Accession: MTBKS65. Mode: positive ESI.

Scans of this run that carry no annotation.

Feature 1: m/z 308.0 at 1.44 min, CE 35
175.0|6.5;
180.1|3.0;
202.1|27.1;
208.1|7.4;
209.0|9.9;
237.9|2.9;
244.0|89.8;
245.0|12.5;
265.9|51.2;
280.0|100.0

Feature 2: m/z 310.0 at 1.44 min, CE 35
202.0|9.9;
204.0|21.2;
209.1|6.5;
244.0|26.4;
245.1|7.7;
246.1|56.7;
247.1|7.6;
268.0|53.6;
281.2|5.6;
282.0|100.0

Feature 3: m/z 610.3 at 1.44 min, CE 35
195.1|15.8;
365.3|12.0;
368.1|10.1;
397.3|94.8;
398.3|20.8;
436.2|13.4;
448.2|100.0;
449.2|26.1;
577.3|22.1;
578.3|9.2

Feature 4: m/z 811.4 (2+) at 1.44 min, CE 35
666.5|9.7;
680.2|48.7;
680.9|10.2;
723.0|8.7;
736.7|100.0;
737.5|22.9;
788.2|17.9;
793.6|8.3;
1164.6|11.7;
1165.5|14.3

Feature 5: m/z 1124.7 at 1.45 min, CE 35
994.6|6.7;
995.6|7.1;
1037.6|3.3;
1038.7|5.4;
1065.6|77.0;
1066.7|100.0;
1095.6|3.1;
1096.6|3.3;
1105.8|19.0;
1106.7|23.0

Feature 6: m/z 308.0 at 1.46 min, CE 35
175.0|7.8;
180.1|4.1;
202.0|28.7;
208.1|6.9;
209.1|10.5;
237.9|2.2;
244.1|81.0;
245.1|12.4;
265.9|57.9;
280.1|100.0

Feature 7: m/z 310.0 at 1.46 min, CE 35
202.0|8.0;
204.1|20.2;
208.1|6.6;
209.1|6.8;
244.1|29.2;
245.1|5.0;
246.1|52.4;
247.1|6.5;
268.0|57.1;
282.0|100.0

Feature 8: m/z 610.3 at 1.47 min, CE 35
195.1|13.4;
236.1|8.0;
365.3|12.4;
368.2|10.3;
397.3|90.7;
398.3|22.4;
436.1|15.8;
448.2|100.0;
449.2|25.9;
577.3|21.6

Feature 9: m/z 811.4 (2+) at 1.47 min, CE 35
666.4|17.7;
679.9|12.1;
680.5|60.2;
723.1|12.4;
736.8|100.0;
737.5|40.2;
788.3|16.0;
788.9|14.1;
794.1|12.7;
1164.7|15.3

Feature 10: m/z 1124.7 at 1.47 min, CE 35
863.4|2.1;
994.6|4.9;
995.6|8.9;
1038.6|3.5;
1065.7|67.3;
1066.6|100.0;
1096.6|3.1;
1105.6|14.2;
1106.6|26.8

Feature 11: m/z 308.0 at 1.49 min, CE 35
174.9|6.1;
202.0|30.6;
208.1|8.8;
209.2|12.7;
238.0|3.3;
244.1|86.9;
245.1|14.0;
266.0|47.3;
280.0|100.0

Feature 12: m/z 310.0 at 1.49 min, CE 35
201.9|9.1;
204.0|19.6;
209.0|6.7;
244.1|27.4;
245.1|8.5;
246.1|57.4;
247.0|8.7;
267.9|51.4;
281.3|8.8;
282.0|100.0
